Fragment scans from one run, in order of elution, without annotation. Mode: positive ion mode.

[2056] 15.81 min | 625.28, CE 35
195.09(3%) 310.46(3%) 381.29(9%) 395.29(18%) 396.17(6%) 411.21(7%) 413.22(48%) 414.37(12%) 448.43(3%) 592.87(3%) 593.47(14%) 594.34(3%) 605.47(2%) 607.32(100%) 608.33(30%) 609.54(4%)

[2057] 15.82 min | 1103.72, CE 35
339.35(6%) 485.46(12%) 486.47(12%) 607.28(10%) 608.42(4%) 632.30(8%) 633.47(4%) 647.38(18%) 648.33(9%) 649.41(5%) 665.31(100%) 666.29(39%) 667.40(11%) 891.48(8%) 892.39(15%) 893.49(8%) 1043.46(30%) 1044.54(21%) 1045.48(4%) 1083.57(17%) 1084.64(17%) 1085.77(4%)

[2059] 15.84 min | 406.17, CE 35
259.19(100%) 260.27(11%) 277.09(9%)

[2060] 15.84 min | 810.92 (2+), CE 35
308.15(3%) 665.90(10%) 666.67(12%) 680.11(70%) 681.13(11%) 722.69(15%) 723.56(3%) 727.29(3%) 728.10(5%) 736.64(100%) 737.60(19%) 788.12(17%) 789.10(3%) 793.63(8%) 994.48(5%) 1065.58(8%) 1066.52(5%) 1164.60(19%) 1165.57(11%) 1166.67(5%) 1221.62(9%) 1222.62(6%)

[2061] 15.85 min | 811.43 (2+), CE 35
308.28(3%) 666.12(17%) 666.99(3%) 671.19(2%) 680.12(57%) 681.18(15%) 722.66(13%) 723.63(5%) 727.71(6%) 736.63(100%) 737.56(21%) 788.17(16%) 793.19(9%) 794.19(3%) 994.63(3%) 1065.60(6%) 1066.62(5%) 1164.63(19%) 1165.57(11%) 1166.59(4%) 1221.65(6%) 1222.66(6%)

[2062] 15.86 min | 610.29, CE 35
174.18(4%) 195.12(16%) 236.15(9%) 365.12(14%) 366.33(5%) 368.27(9%) 381.34(3%) 395.48(3%) 396.70(14%) 397.33(94%) 398.32(23%) 399.23(4%) 434.31(3%) 436.20(11%) 437.31(3%) 448.24(100%) 449.25(23%) 450.30(3%) 577.32(23%) 578.37(8%) 591.29(3%) 592.33(4%)

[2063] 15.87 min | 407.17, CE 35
259.15(100%) 260.15(14%) 261.18(5%) 277.13(12%)

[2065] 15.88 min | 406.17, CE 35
259.15(100%) 260.24(11%) 277.08(9%) 317.19(2%)

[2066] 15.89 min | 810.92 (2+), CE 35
308.30(6%) 666.11(20%) 680.05(83%) 681.04(19%) 722.43(20%) 723.13(17%) 727.40(5%) 728.11(6%) 736.41(89%) 737.13(100%) 738.05(5%) 787.91(19%) 788.69(18%) 793.28(10%) 994.51(7%) 1065.52(11%) 1066.61(9%) 1164.58(26%) 1165.66(16%) 1166.71(5%) 1221.66(12%) 1222.66(6%)

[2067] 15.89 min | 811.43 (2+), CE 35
308.35(7%) 665.88(16%) 666.58(11%) 679.83(53%) 680.69(58%) 722.70(27%) 727.71(12%) 736.39(90%) 737.09(100%) 738.06(12%) 787.87(16%) 788.47(9%) 789.15(9%) 793.22(10%) 994.56(7%) 1065.55(12%) 1066.53(6%) 1164.63(31%) 1165.62(16%) 1166.64(6%) 1221.61(13%) 1222.72(7%)

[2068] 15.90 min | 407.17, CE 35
259.20(100%) 260.30(13%) 261.32(5%) 277.09(12%)

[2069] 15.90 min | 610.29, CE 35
174.16(3%) 195.20(18%) 224.12(3%) 236.28(8%) 365.25(17%) 366.31(6%) 368.32(10%) 369.32(3%) 395.31(4%) 396.53(15%) 397.28(97%) 398.35(26%) 399.44(4%) 434.34(4%) 436.21(19%) 437.19(3%) 448.28(100%) 449.33(28%) 450.38(5%) 577.31(26%) 578.40(11%) 591.39(4%)

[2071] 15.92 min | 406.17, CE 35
259.17(100%) 260.15(11%) 277.10(10%)

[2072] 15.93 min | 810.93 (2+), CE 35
308.28(3%) 666.12(14%) 667.05(5%) 680.07(58%) 681.13(12%) 722.61(15%) 728.26(6%) 736.63(100%) 737.58(15%) 788.14(16%) 788.88(4%) 792.94(3%) 793.64(5%) 994.46(5%) 995.64(3%) 1065.50(9%) 1066.51(6%) 1164.58(20%) 1165.64(11%) 1166.65(3%) 1221.58(10%) 1222.62(6%)

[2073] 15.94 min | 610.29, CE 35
174.25(3%) 195.09(15%) 224.16(3%) 236.23(9%) 365.30(10%) 366.26(5%) 368.19(12%) 369.23(3%) 395.31(3%) 397.21(100%) 398.26(27%) 399.42(3%) 436.29(12%) 437.22(4%) 448.27(91%) 449.31(25%) 450.22(4%) 577.29(26%) 578.46(7%) 591.39(3%) 592.34(3%) 593.36(2%)

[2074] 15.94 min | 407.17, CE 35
259.20(100%) 260.20(13%) 261.19(4%) 277.08(11%) 388.24(2%)

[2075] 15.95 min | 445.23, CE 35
217.15(23%) 229.19(3%) 285.09(2%) 302.23(2%) 330.17(100%) 331.20(11%) 427.29(31%) 428.37(5%)

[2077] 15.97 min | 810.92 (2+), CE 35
308.24(4%) 666.18(17%) 667.17(4%) 680.03(57%) 680.89(7%) 681.54(6%) 722.59(13%) 723.53(5%) 727.67(4%) 728.44(3%) 736.64(100%) 737.53(21%) 788.27(18%) 793.24(6%) 994.48(4%) 1065.62(7%) 1066.62(4%) 1164.57(22%) 1165.56(12%) 1166.56(3%) 1221.64(11%) 1222.69(5%)

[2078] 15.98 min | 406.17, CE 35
207.22(2%) 249.19(2%) 259.20(100%) 260.28(13%) 277.13(9%) 317.11(2%) 353.05(3%) 388.27(2%)

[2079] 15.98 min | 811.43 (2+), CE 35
439.16(3%) 666.06(13%) 666.99(5%) 680.15(58%) 681.24(8%) 722.66(13%) 727.70(6%) 728.53(3%) 736.65(100%) 737.65(23%) 788.14(16%) 788.99(4%) 793.47(7%) 994.51(4%) 995.51(3%) 1065.49(7%) 1066.46(4%) 1164.64(16%) 1165.61(13%) 1166.78(4%) 1221.55(8%) 1222.64(6%)

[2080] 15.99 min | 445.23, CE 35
217.12(25%) 229.15(2%) 330.13(100%) 331.20(8%) 427.24(29%) 428.32(6%)

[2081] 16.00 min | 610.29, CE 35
174.18(2%) 195.20(16%) 236.27(8%) 337.31(3%) 348.25(4%) 365.27(13%) 366.23(4%) 368.26(10%) 369.39(3%) 396.51(10%) 397.31(100%) 398.29(25%) 399.29(3%) 436.24(15%) 437.42(3%) 448.22(87%) 449.37(29%) 450.29(4%) 560.39(2%) 577.31(20%) 578.40(10%) 592.27(3%)

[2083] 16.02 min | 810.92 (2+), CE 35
665.87(17%) 666.66(22%) 679.81(56%) 680.42(52%) 681.08(23%) 722.46(23%) 723.18(14%) 727.59(13%) 736.34(100%) 737.11(98%) 738.06(12%) 787.86(20%) 788.63(23%) 793.47(14%) 994.51(8%) 1065.51(12%) 1066.54(9%) 1164.61(34%) 1165.57(20%) 1166.71(8%) 1221.62(15%) 1222.75(6%)

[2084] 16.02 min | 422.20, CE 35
146.32(2%) 146.99(2%) 207.17(26%) 223.33(2%) 225.07(45%) 227.21(4%) 242.41(4%) 243.06(12%) 289.09(3%) 293.56(3%) 350.36(4%) 363.98(4%) 369.41(3%) 384.49(5%) 386.68(96%) 391.02(12%) 403.35(7%) 404.17(33%) 404.85(100%) 405.94(4%) 410.41(5%)

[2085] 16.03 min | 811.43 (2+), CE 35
456.23(3%) 665.88(9%) 666.60(10%) 680.11(59%) 681.20(14%) 722.61(15%) 723.54(4%) 727.77(6%) 728.61(4%) 736.64(100%) 737.60(20%) 788.10(18%) 793.30(8%) 994.57(5%) 995.56(4%) 1065.55(7%) 1066.62(5%) 1164.62(18%) 1165.65(12%) 1166.70(3%) 1221.64(7%) 1222.64(4%)

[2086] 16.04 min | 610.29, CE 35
174.23(3%) 195.18(14%) 196.17(3%) 224.21(5%) 236.19(7%) 365.30(10%) 366.32(5%) 368.29(8%) 396.42(8%) 397.28(94%) 398.32(24%) 399.36(3%) 434.34(4%) 436.26(12%) 437.28(3%) 448.30(100%) 449.27(23%) 450.35(4%) 577.36(22%) 578.43(10%) 591.35(3%) 592.38(3%)

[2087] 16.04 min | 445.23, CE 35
201.28(2%) 217.20(22%) 217.99(3%) 229.15(2%) 285.06(4%) 302.04(3%) 330.11(100%) 331.20(14%) 427.28(42%) 428.34(4%)

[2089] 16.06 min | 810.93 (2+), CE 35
308.26(7%) 538.32(5%) 665.98(22%) 666.67(11%) 679.80(58%) 680.57(51%) 722.54(26%) 723.48(10%) 727.99(17%) 736.38(96%) 737.09(100%) 738.08(11%) 788.16(29%) 793.31(13%) 794.10(6%) 994.57(10%) 1065.55(16%) 1066.62(7%) 1164.64(30%) 1165.59(15%) 1221.63(14%) 1222.60(10%)

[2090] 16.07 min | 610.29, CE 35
174.20(4%) 195.17(15%) 196.21(2%) 205.16(4%) 236.17(6%) 348.29(3%) 365.25(13%) 366.37(4%) 368.25(11%) 395.25(5%) 397.22(100%) 398.27(23%) 399.35(3%) 436.24(13%) 437.13(3%) 448.31(90%) 449.29(20%) 450.20(3%) 577.38(20%) 578.44(9%) 591.39(4%) 592.40(3%)

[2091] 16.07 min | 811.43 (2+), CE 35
666.17(15%) 667.00(3%) 680.11(51%) 681.05(12%) 722.65(16%) 723.55(4%) 727.92(4%) 728.58(3%) 736.67(100%) 737.61(19%) 788.12(13%) 789.06(4%) 793.21(7%) 994.52(4%) 995.46(3%) 1065.53(7%) 1066.56(6%) 1164.70(18%) 1165.66(10%) 1166.65(2%) 1221.57(7%) 1222.66(5%)

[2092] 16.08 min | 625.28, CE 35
188.14(6%) 195.08(5%) 205.16(5%) 206.14(4%) 322.38(3%) 324.34(3%) 353.94(4%) 381.10(12%) 382.08(3%) 395.34(22%) 396.33(4%) 411.30(6%) 412.52(5%) 413.24(50%) 414.30(12%) 448.28(3%) 450.11(3%) 575.69(3%) 593.34(16%) 594.38(6%) 607.36(100%) 608.32(33%)

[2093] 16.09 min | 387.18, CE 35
139.25(2%) 174.19(13%) 190.16(22%) 195.19(2%) 205.11(3%) 207.11(3%) 225.19(5%) 264.08(8%) 339.93(3%) 342.32(3%) 343.53(3%) 350.48(3%) 351.93(100%) 367.12(6%) 368.26(12%) 369.21(14%) 369.95(6%) 370.72(6%) 371.43(4%) 376.69(7%)

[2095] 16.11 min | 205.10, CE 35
188.08(100%) 189.07(10%)

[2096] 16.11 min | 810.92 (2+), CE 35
308.30(4%) 666.14(26%) 667.01(5%) 679.85(56%) 680.62(46%) 681.59(4%) 722.56(33%) 727.74(10%) 736.48(100%) 737.14(73%) 738.24(9%) 788.14(22%) 788.89(6%) 793.16(7%) 994.49(9%) 1065.49(12%) 1066.54(8%) 1164.60(28%) 1165.65(15%) 1166.67(6%) 1221.59(12%) 1222.63(9%)

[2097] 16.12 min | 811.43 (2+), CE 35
665.87(17%) 666.54(13%) 679.78(49%) 680.41(42%) 681.07(15%) 722.61(26%) 727.74(9%) 736.43(100%) 737.24(95%) 787.93(17%) 788.66(15%) 793.26(13%) 794.14(7%) 994.44(6%) 995.57(5%) 1065.53(11%) 1066.51(7%) 1164.52(32%) 1165.60(19%) 1166.74(5%) 1221.66(11%) 1222.57(7%)

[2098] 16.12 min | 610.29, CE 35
195.07(15%) 205.23(4%) 224.22(3%) 236.16(8%) 365.24(13%) 366.29(5%) 367.82(4%) 368.42(7%) 395.27(5%) 396.50(10%) 397.33(95%) 398.32(27%) 399.36(3%) 434.35(4%) 436.14(14%) 437.16(3%) 448.29(100%) 449.28(23%) 450.36(3%) 577.34(27%) 578.35(8%) 592.32(5%)

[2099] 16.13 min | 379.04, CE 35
310.02(100%) 311.06(12%) 312.08(29%)

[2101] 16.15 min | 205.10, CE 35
188.11(100%) 189.10(10%)

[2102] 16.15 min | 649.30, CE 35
188.09(37%) 205.12(100%)

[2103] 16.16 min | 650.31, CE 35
188.13(35%) 189.12(3%) 205.06(100%) 206.24(8%)

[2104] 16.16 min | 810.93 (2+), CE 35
666.20(18%) 667.11(6%) 680.10(59%) 680.98(13%) 681.59(4%) 722.64(13%) 723.64(6%) 728.37(7%) 736.63(100%) 737.52(26%) 787.99(14%) 788.73(8%) 793.21(11%) 794.11(5%) 994.53(4%) 1065.54(8%) 1066.58(7%) 1164.55(20%) 1165.64(14%) 1166.60(5%) 1221.66(11%) 1222.73(6%)

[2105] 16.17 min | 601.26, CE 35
188.07(56%) 189.21(3%) 205.18(100%) 206.11(6%) 259.12(2%) 361.16(3%) 379.10(9%) 397.03(5%)

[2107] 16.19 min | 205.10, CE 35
188.11(100%) 189.12(10%)

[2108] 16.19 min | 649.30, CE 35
188.15(35%) 205.09(100%)

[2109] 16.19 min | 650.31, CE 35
188.08(37%) 189.11(3%) 205.08(100%) 206.14(8%)

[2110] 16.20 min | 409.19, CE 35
146.16(4%) 188.07(36%) 205.07(100%)

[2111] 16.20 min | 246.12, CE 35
86.12(19%) 113.14(52%) 114.94(28%) 158.30(22%) 171.27(25%) 172.81(21%) 185.45(25%) 187.30(23%) 189.27(20%) 201.30(88%) 203.01(48%) 204.22(43%) 205.09(23%) 211.33(29%) 216.03(54%) 217.32(72%) 217.99(32%) 222.77(21%) 226.36(15%) 227.20(65%) 228.16(40%) 229.23(100%)

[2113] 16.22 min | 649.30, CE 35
188.14(39%) 205.14(100%)

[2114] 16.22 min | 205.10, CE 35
188.10(100%) 189.20(10%)

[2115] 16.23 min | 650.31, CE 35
188.08(37%) 189.09(4%) 205.10(100%) 206.18(8%)

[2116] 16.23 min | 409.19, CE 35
146.15(4%) 188.12(39%) 205.11(100%)

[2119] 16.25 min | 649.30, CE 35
188.10(39%) 205.10(100%)

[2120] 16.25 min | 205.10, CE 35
188.08(100%) 189.16(11%)

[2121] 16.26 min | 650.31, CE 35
188.15(36%) 189.14(3%) 205.06(100%) 206.12(7%)

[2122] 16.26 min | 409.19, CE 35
146.15(3%) 188.09(36%) 205.10(100%)

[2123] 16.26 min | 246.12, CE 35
110.14(14%) 115.15(20%) 145.28(44%) 156.10(16%) 159.14(17%) 170.22(17%) 171.18(28%) 173.08(15%) 175.26(30%) 177.05(20%) 180.06(15%) 185.97(19%) 186.98(39%) 201.38(19%) 203.20(24%) 204.09(47%) 205.03(25%) 216.96(83%) 218.11(75%) 226.94(24%) 228.09(94%) 229.10(100%)

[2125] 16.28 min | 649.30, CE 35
188.19(36%) 205.11(100%)

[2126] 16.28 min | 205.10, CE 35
188.09(100%) 189.16(11%)

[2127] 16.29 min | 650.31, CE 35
188.13(36%) 189.17(3%) 205.10(100%) 206.10(8%)

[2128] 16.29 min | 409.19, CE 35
146.18(3%) 188.16(32%) 205.08(100%)

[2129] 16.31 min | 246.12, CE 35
113.18(31%) 157.39(13%) 169.38(11%) 171.17(84%) 173.11(11%) 174.11(24%) 189.12(11%) 190.91(10%) 198.94(20%) 201.15(25%) 204.39(24%) 205.24(19%) 209.17(14%) 215.93(33%) 217.08(13%) 217.96(33%) 219.14(44%) 225.30(23%) 227.22(48%) 228.18(100%) 229.19(64%) 237.28(17%)

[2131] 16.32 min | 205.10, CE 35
188.12(100%) 189.10(10%)

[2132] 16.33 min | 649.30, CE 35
188.12(33%) 205.12(100%)

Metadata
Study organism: Glycine max
Instrument: LTQ-FT (Thermo Fisher Scientific)
Sample: organism: Glycine max; cultivar: Koitozairai; tissue: green seed
Data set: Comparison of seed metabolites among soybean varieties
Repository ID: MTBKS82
